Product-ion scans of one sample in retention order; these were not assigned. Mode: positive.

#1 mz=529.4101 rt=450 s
strong (>30%): 229.1430 323.2937 493.3872
medium (5-30%): 324.2970 494.3990 230.1477 527.3987 189.1075 292.2334 227.1343 245.1444 119.0840 341.2904 511.4068

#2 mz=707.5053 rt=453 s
strong (>30%): 383.2573 347.2559 384.2573
medium (5-30%): 707.5104 348.2614 383.1981 265.1433 705.4638 365.1406 705.5047 385.2702 279.1481 293.1988 391.2606

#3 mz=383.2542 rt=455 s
strong (>30%): 383.2578
medium (5-30%): 293.2079 89.0229 367.3233 213.1353 154.1143 95.0442 179.1378 365.2625 148.1207 237.2261 109.1045 266.1708 366.2165

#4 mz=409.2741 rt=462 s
strong (>30%): 409.2776 129.0929
medium (5-30%): 407.2991 407.2250 168.0989 177.1305 129.0710 195.1354 130.0977 407.2701 295.2674 115.0775 288.1070 298.2103

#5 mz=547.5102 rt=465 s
strong (>30%): 419.2384 545.3170 545.3406 265.2474 277.2186 335.2206 309.2731 215.1628 337.2678 529.4827 261.2242 325.1114 279.2321 252.1754

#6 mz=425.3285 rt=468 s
strong (>30%): 337.2720 129.0898 338.2748
medium (5-30%): 279.2267 337.2270 183.1351 180.9875 143.1048 251.2336 181.1548 130.0798 407.3394 169.1431 423.3073

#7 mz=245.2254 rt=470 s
strong (>30%): 245.2251 227.1528
medium (5-30%): 119.0864 124.0776 161.1248 230.9841 157.0581 187.1168 123.1146 124.8330 105.0637

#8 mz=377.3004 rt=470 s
strong (>30%): 377.2992
medium (5-30%): 375.2578
weak (<5%): 123.0423 195.1185 184.1226 203.0981 105.0376 111.0261 149.0583 123.0272 276.1978 294.2142 375.1443 91.0406

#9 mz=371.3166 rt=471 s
strong (>30%): 283.2605 265.2488 93.0673 248.2543 171.1438 101.0518 169.1014 248.2264 97.0992 352.2643 284.2669 168.1494 266.2138 243.1777

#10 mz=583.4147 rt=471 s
strong (>30%): 411.3048
medium (5-30%): 323.2954 299.1393 295.2211 302.1913 339.2928 91.0571 259.2113 383.2977 412.3047 195.1070 235.1697 101.0588 109.1011

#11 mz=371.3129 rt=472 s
strong (>30%): 279.2304 263.2362 199.1363 141.0919 369.2741 315.2003 369.2994 211.1369 253.1427 95.0522 334.1666 272.2295 265.2645 229.1906

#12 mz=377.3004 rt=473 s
strong (>30%): 375.2916 375.2517 290.1812 109.1029 157.1208 337.2635 262.2153 320.2945 338.2777
medium (5-30%): 198.0830 105.0399 123.0505 125.0985 359.3181

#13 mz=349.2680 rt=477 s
strong (>30%): 349.2663
medium (5-30%): 347.2579 209.1375 333.3069 211.1343 194.1185 221.1478 301.2108 333.2338 91.0556 207.1043 276.2068 231.1074 277.2151

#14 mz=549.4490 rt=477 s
strong (>30%): 277.2163 295.2243 547.3946
medium (5-30%): 547.3499 237.2218 278.1910 549.4412 239.0880 278.2277 295.1908 263.2195 195.1337 251.1928 533.4548

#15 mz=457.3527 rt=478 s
strong (>30%): 269.2459 229.1432 323.2982 173.1135
medium (5-30%): 439.3530 324.2892 455.3683 269.2011 135.1204 111.1212 229.0211 115.0590 229.1008 427.3798

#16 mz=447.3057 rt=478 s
strong (>30%): 445.2347 445.3690 303.2164
medium (5-30%): 445.1909 97.1075 275.1875 361.2615 213.1550 206.0967 373.2747 153.1810 427.3689 231.1288 198.1098

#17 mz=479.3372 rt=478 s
strong (>30%): 479.3307 477.3122
medium (5-30%): 477.2622 263.2386 100.1158 293.1960 179.1519 172.1317 476.3513 182.1169 222.0475 235.1421 171.9570 136.0856

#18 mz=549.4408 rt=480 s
strong (>30%): 277.2101 295.2260 189.1121 237.2207 377.3381 278.2202 195.1385
medium (5-30%): 179.1433 99.0817 547.3735 95.0876 125.0972 155.1044 177.1226

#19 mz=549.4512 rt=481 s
strong (>30%): 295.2264 277.2165 237.2219 547.3636
medium (5-30%): 195.1386 189.1118 179.1410 161.1345 377.3380 113.0965 251.1664 296.2324 177.1230 171.0992

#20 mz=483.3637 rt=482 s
strong (>30%): 229.1394 295.2626 465.3570
medium (5-30%): 296.2639 466.3491 230.1476 465.2950 237.2262 295.2016 229.0870 389.3124 481.3658 189.1124 324.3008

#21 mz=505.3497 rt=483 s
strong (>30%): 505.3465 361.2701
medium (5-30%): 503.3437 362.2742 295.2289 372.2686 83.0815 488.3742 503.4192 294.2610 361.1972 227.1909 241.1875 431.2959

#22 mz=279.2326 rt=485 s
strong (>30%): 125.1325 95.0757 263.2309 123.0868 261.2279 135.1241 109.0947 97.0951 125.0605 137.1348 173.1263 105.0710 277.1712 177.1717

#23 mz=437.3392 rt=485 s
strong (>30%): 437.3420
medium (5-30%): 129.0911
weak (<5%): 157.1253 172.1137 202.1272 160.1235 239.1639 419.3268 257.2321 279.2343 151.1508 418.2163 121.0917 187.0936

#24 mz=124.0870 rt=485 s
strong (>30%): 124.0864
weak (<5%): 104.7037

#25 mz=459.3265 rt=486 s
strong (>30%): 459.3232
medium (5-30%): 297.2787 201.1113 457.3348 457.3755 275.2029 197.0873 137.1326 439.3357 297.2473 447.4492 147.1147 199.0245 343.2753

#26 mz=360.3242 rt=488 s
strong (>30%): 360.3197 163.0735
medium (5-30%): 149.0636 348.2520 123.0997 105.0698 248.2159 105.0342 340.2873 145.0944 340.3316 122.1007 278.2504 229.7790

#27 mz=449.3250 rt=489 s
strong (>30%): 449.3212
medium (5-30%): 303.2070 345.2974 220.1726 389.3073 238.1503 289.8518 430.3009 249.2227 325.2561 185.1332 412.3486 227.1301 447.3901

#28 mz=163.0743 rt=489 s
strong (>30%): 163.0746
medium (5-30%): 105.0686

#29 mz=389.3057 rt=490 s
strong (>30%): 123.0490 105.0364 387.3449
medium (5-30%): 106.0725 123.0301 253.1754 107.0305 75.0199 157.1061 95.0851 122.0981 93.0569 105.0110 124.0511

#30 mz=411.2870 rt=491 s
strong (>30%): 411.2868
medium (5-30%): 130.0491 167.1471 233.1897 391.3292 409.3283 278.2110 121.0538 155.0204 269.2663 409.3012 225.1467 265.2467 95.0918

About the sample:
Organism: Homo sapiens
Acquired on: maXis
Clinical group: deceased
Treatment: decomposition of donor body outdoors
Material: skin swab
Extract: 80% methanol
Method: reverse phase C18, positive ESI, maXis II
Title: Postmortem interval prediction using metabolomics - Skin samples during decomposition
